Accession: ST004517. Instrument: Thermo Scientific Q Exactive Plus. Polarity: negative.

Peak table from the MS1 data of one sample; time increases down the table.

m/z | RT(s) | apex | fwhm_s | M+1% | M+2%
443.156 | 530 | 4.3e5 | 4 | - | -
514.285 | 530 | 8.9e4 | 3 | 36 | -
257.130 | 531 | 4.9e5 | 4 | 16 | -
1089.613 | 531 | 2.3e5 | 6 | 55 | 21
146.966 | 532 | 6.6e5 | 8 | - | -
519.208 | 532 | 6.4e5 | 3 | 24 | 5
199.098 | 532 | 4.5e5 | 6 | 11 | -
1013.579 | 532 | 1.2e5 | 8 | 45 | 16
1136.651 | 532 | 8.8e4 | 3 | 54 | 20
482.287 | 532 | 7.6e4 | 6 | - | -
389.124 | 533 | 9.5e5 | 4 | 21 | 3
431.211 | 533 | 3.6e5 | 3 | 23 | 4
196.062 | 533 | 7.3e4 | 4 | - | -
1043.626 | 533 | 4.5e5 | 3 | 50 | 18
179.035 | 533 | 1.0e5 | 8 | 10 | -
200.129 | 534 | 1.5e5 | 4 | 12 | -
377.172 | 534 | 9.1e4 | 3 | 22 | -
443.175 | 534 | 7.8e4 | 7 | 24 | -
146.966 | 535 | 6.4e5 | 2 | - | -
1133.640 | 535 | 2.2e5 | 6 | 55 | 21
297.098 | 535 | 7.0e5 | 3 | 15 | 2
533.188 | 535 | 1.2e5 | 3 | 29 | -
457.210 | 535 | 1.1e5 | 3 | 20 | -
319.167 | 536 | 4.0e5 | 5 | 18 | 3
257.166 | 536 | 2.3e5 | 4 | 19 | -
365.172 | 536 | 1.9e5 | 5 | 21 | 5
301.156 | 536 | 8.6e4 | 5 | 21 | -
448.191 | 536 | 7.6e4 | 4 | 30 | -
883.527 | 537 | 1.6e5 | 3 | 40 | 13
321.192 | 537 | 9.5e4 | 14 | - | -
146.966 | 538 | 6.8e5 | 9 | - | -
807.447 | 538 | 8.3e4 | 3 | 47 | 13
1163.688 | 538 | 8.3e5 | 3 | 57 | 21
229.108 | 539 | 1.9e5 | 4 | 13 | -
1057.607 | 539 | 1.0e5 | 7 | 55 | 20
1087.634 | 539 | 4.2e5 | 3 | 56 | 18
416.198 | 539 | 2.2e5 | 3 | 26 | -
429.195 | 540 | 2.5e5 | 3 | 25 | -
333.146 | 540 | 1.8e5 | 4 | 22 | -
517.229 | 541 | 4.1e5 | 3 | 24 | 5
347.161 | 541 | 2.1e5 | 3 | 18 | -
1177.667 | 541 | 1.3e5 | 7 | - | -
380.146 | 542 | 3.6e5 | 3 | 20 | -
358.133 | 542 | 9.7e4 | 3 | 19 | -
385.138 | 542 | 9.1e4 | 3 | 28 | -
501.217 | 542 | 1.8e5 | 3 | 27 | -
405.203 | 542 | 8.8e4 | 4 | 32 | -
487.182 | 543 | 3.7e5 | 4 | 25 | 6
245.140 | 543 | 1.1e5 | 3 | 11 | -
447.206 | 543 | 4.8e5 | 4 | 23 | -
580.225 | 543 | 8.2e4 | 4 | 28 | -
1178.671 | 543 | 7.9e4 | 6 | 42 | -
563.235 | 544 | 8.4e5 | 3 | 28 | 7
464.186 | 544 | 4.8e5 | 3 | 26 | 3
187.861 | 544 | 3.4e5 | 95 | 3 | -
440.175 | 545 | 7.2e4 | 3 | 26 | -
1131.661 | 545 | 3.6e5 | 3 | 59 | 21
189.858 | 545 | 2.2e5 | 89 | - | -
927.556 | 545 | 2.1e5 | 3 | 40 | 14
1101.613 | 545 | 8.8e4 | 6 | 58 | 22
701.369 | 546 | 7.7e4 | 4 | 38 | -
851.500 | 547 | 7.9e4 | 3 | 43 | -
577.214 | 547 | 1.2e5 | 7 | 33 | -
731.246 | 547 | 8.1e4 | 3 | 37 | 12
146.966 | 548 | 6.2e5 | 7 | - | -
487.237 | 549 | 2.2e5 | 3 | 23 | -
631.278 | 550 | 3.0e5 | 3 | 39 | 9
345.229 | 550 | 1.0e5 | 4 | 21 | -
429.195 | 550 | 1.6e5 | 4 | 24 | -
416.198 | 551 | 2.2e5 | 3 | 26 | -
466.293 | 551 | 2.2e5 | 5 | 24 | -
347.162 | 551 | 2.1e5 | 4 | 19 | -
253.051 | 551 | 2.1e5 | 4 | 16 | -
267.124 | 551 | 1.8e5 | 4 | 17 | -
464.186 | 552 | 5.1e5 | 3 | 21 | 2
561.256 | 552 | 3.9e5 | 4 | 27 | 6
1175.688 | 552 | 2.6e5 | 3 | 58 | 22
398.165 | 552 | 2.4e5 | 5 | 21 | -
1145.641 | 552 | 7.8e4 | 7 | 56 | 21
971.566 | 553 | 2.3e5 | 4 | 48 | 14
497.312 | 553 | 7.4e4 | 4 | 33 | -
146.966 | 554 | 6.2e5 | 4 | - | -
531.209 | 554 | 3.6e5 | 4 | 24 | 5
238.109 | 554 | 1.4e5 | 4 | 14 | -
281.103 | 554 | 1.3e5 | 4 | 13 | -
213.092 | 554 | 8.6e4 | 5 | 14 | -
607.261 | 554 | 9.0e5 | 3 | 30 | 8
624.251 | 554 | 1.1e5 | 3 | 28 | -
464.099 | 555 | 1.5e5 | 4 | 20 | -
350.013 | 555 | 1.1e5 | 6 | 13 | -
321.059 | 555 | 7.3e4 | 5 | - | -
445.190 | 556 | 7.1e5 | 3 | 22 | 3
727.376 | 556 | 1.5e5 | 8 | 38 | 10
129.976 | 556 | 1.1e5 | 117 | - | -
393.196 | 556 | 7.7e4 | 3 | 22 | -
441.159 | 556 | 7.3e4 | 4 | 25 | -
431.211 | 557 | 2.2e5 | 3 | 21 | 5
373.130 | 557 | 9.5e4 | 3 | 23 | -
569.315 | 557 | 8.8e4 | 3 | 33 | -
621.240 | 558 | 1.0e5 | 8 | 35 | 9
533.279 | 558 | 9.1e4 | 3 | 27 | -
345.229 | 558 | 8.6e4 | 11 | - | -
500.269 | 558 | 2.1e5 | 3 | 30 | -
101.981 | 559 | 1.4e5 | 40 | - | -
207.919 | 559 | 9.2e4 | 141 | - | -
294.113 | 559 | 7.9e4 | 3 | 23 | -
478.082 | 559 | 1.4e5 | 3 | 25 | -
1015.594 | 560 | 2.6e5 | 3 | 48 | 15
162.839 | 560 | 1.4e5 | 44 | - | -
160.842 | 560 | 1.4e5 | 43 | - | -
865.461 | 561 | 8.7e4 | 5 | 53 | 16
605.282 | 561 | 3.6e5 | 3 | 30 | 8
316.135 | 562 | 4.6e5 | 28 | 32 | -
521.360 | 562 | 1.0e5 | 2 | 33 | -
731.246 | 562 | 9.6e4 | 3 | 37 | 11
525.213 | 562 | 9.2e4 | 3 | 34 | -
668.277 | 564 | 1.0e5 | 3 | 30 | -
411.185 | 564 | 1.0e5 | 3 | 27 | -
575.235 | 564 | 3.0e5 | 4 | 32 | 7
587.288 | 565 | 3.8e5 | 3 | 39 | -
431.211 | 565 | 1.8e5 | 3 | 20 | -
478.202 | 565 | 8.0e4 | 4 | 22 | -
385.093 | 565 | 6.7e5 | 3 | 22 | 4
193.051 | 565 | 3.0e5 | 3 | 12 | -
445.190 | 566 | 4.9e5 | 3 | 27 | 3
531.300 | 566 | 1.5e5 | 3 | 31 | -
193.087 | 567 | 9.0e5 | 4 | 12 | -
1059.622 | 567 | 2.7e5 | 3 | 51 | 19
234.114 | 567 | 8.6e4 | 4 | 15 | -
468.214 | 567 | 2.2e5 | 3 | 27 | -
665.267 | 567 | 1.3e5 | 7 | 28 | 8
649.287 | 568 | 7.8e4 | 2 | 49 | -
1179.637 | 569 | 7.7e5 | 3 | 70 | 29
674.319 | 569 | 2.1e5 | 4 | 40 | 11
315.128 | 569 | 2.1e5 | 21 | - | -
657.290 | 569 | 2.1e5 | 5 | 41 | 10
605.340 | 569 | 1.9e5 | 3 | 31 | -
625.280 | 569 | 1.7e5 | 4 | 40 | 34
131.072 | 569 | 1.3e5 | 122 | 7 | -
201.113 | 570 | 7.4e5 | 4 | 12 | -
611.285 | 570 | 5.0e5 | 5 | 32 | 8
649.308 | 570 | 3.1e5 | 3 | 32 | 9
764.374 | 570 | 1.9e5 | 6 | 41 | -
674.281 | 570 | 1.6e5 | 6 | 41 | -
689.228 | 570 | 1.4e5 | 5 | 43 | -
467.265 | 570 | 1.3e5 | 3 | 24 | -
381.228 | 570 | 1.1e5 | 3 | 22 | -
421.260 | 570 | 1.0e5 | 3 | 33 | -
315.629 | 571 | 7.5e4 | 18 | - | -
512.269 | 571 | 9.3e4 | 3 | 32 | -
427.189 | 571 | 7.5e4 | 3 | 26 | -
272.093 | 572 | 8.6e4 | 4 | 19 | -
695.314 | 573 | 9.6e5 | 3 | 33 | 9
1103.629 | 573 | 2.3e5 | 3 | 58 | 20
341.103 | 573 | 1.1e5 | 3 | 21 | -
712.304 | 573 | 8.8e4 | 4 | 37 | -
619.261 | 573 | 2.8e5 | 3 | 30 | 8
456.207 | 574 | 7.6e4 | 4 | 31 | -
1073.582 | 574 | 7.0e4 | 7 | 50 | 18
443.659 | 575 | 3.0e5 | 3 | 47 | -
888.377 | 575 | 9.9e4 | 3 | 52 | 15
535.376 | 575 | 1.1e5 | 2 | 33 | -
565.323 | 576 | 9.0e4 | 4 | 23 | -
653.339 | 576 | 1.5e5 | 4 | 40 | 9
709.293 | 576 | 9.0e4 | 7 | - | -
530.280 | 576 | 8.3e4 | 3 | 30 | -
328.188 | 577 | 1.3e5 | 3 | 14 | -
415.189 | 577 | 1.2e5 | 3 | 28 | -
551.235 | 577 | 1.0e5 | 3 | 33 | -
301.036 | 578 | 8.3e4 | 3 | 15 | -
693.334 | 578 | 2.5e5 | 3 | 36 | 8
499.328 | 578 | 1.4e5 | 3 | 28 | -
529.339 | 578 | 8.8e4 | 4 | 30 | -
241.899 | 578 | 7.0e4 | 87 | - | -
429.195 | 578 | 8.7e5 | 4 | 24 | 2
1147.656 | 579 | 2.1e5 | 4 | 57 | 19
413.255 | 579 | 1.6e5 | 4 | 25 | -
431.211 | 580 | 5.5e5 | 3 | 22 | 3
413.201 | 580 | 2.1e5 | 3 | 21 | -
415.179 | 580 | 1.0e5 | 3 | - | -
739.340 | 581 | 9.1e5 | 3 | 38 | 10
496.159 | 581 | 1.5e5 | 3 | 24 | 6
756.352 | 581 | 8.1e4 | 3 | 40 | 10
536.324 | 581 | 8.5e4 | 4 | 34 | -
515.269 | 581 | 7.9e4 | 4 | 29 | -
663.288 | 582 | 2.6e5 | 3 | 36 | 9
301.202 | 582 | 1.2e5 | 4 | 17 | -
545.292 | 583 | 8.0e4 | 3 | 28 | -
456.170 | 583 | 7.4e4 | 4 | 29 | -
415.188 | 583 | 2.1e5 | 5 | 26 | 4
734.342 | 584 | 1.5e5 | 6 | 41 | -
418.282 | 584 | 1.5e5 | 4 | 24 | -
435.272 | 584 | 8.0e4 | 3 | 23 | -
1191.684 | 585 | 1.7e5 | 3 | 55 | 23
527.323 | 585 | 8.9e4 | 4 | 35 | -
350.165 | 585 | 8.7e4 | 3 | 18 | -
753.341 | 585 | 8.2e4 | 8 | 42 | -
485.222 | 585 | 7.6e4 | 3 | - | -
737.361 | 585 | 2.1e5 | 3 | 36 | -
289.156 | 585 | 1.2e5 | 5 | 20 | -
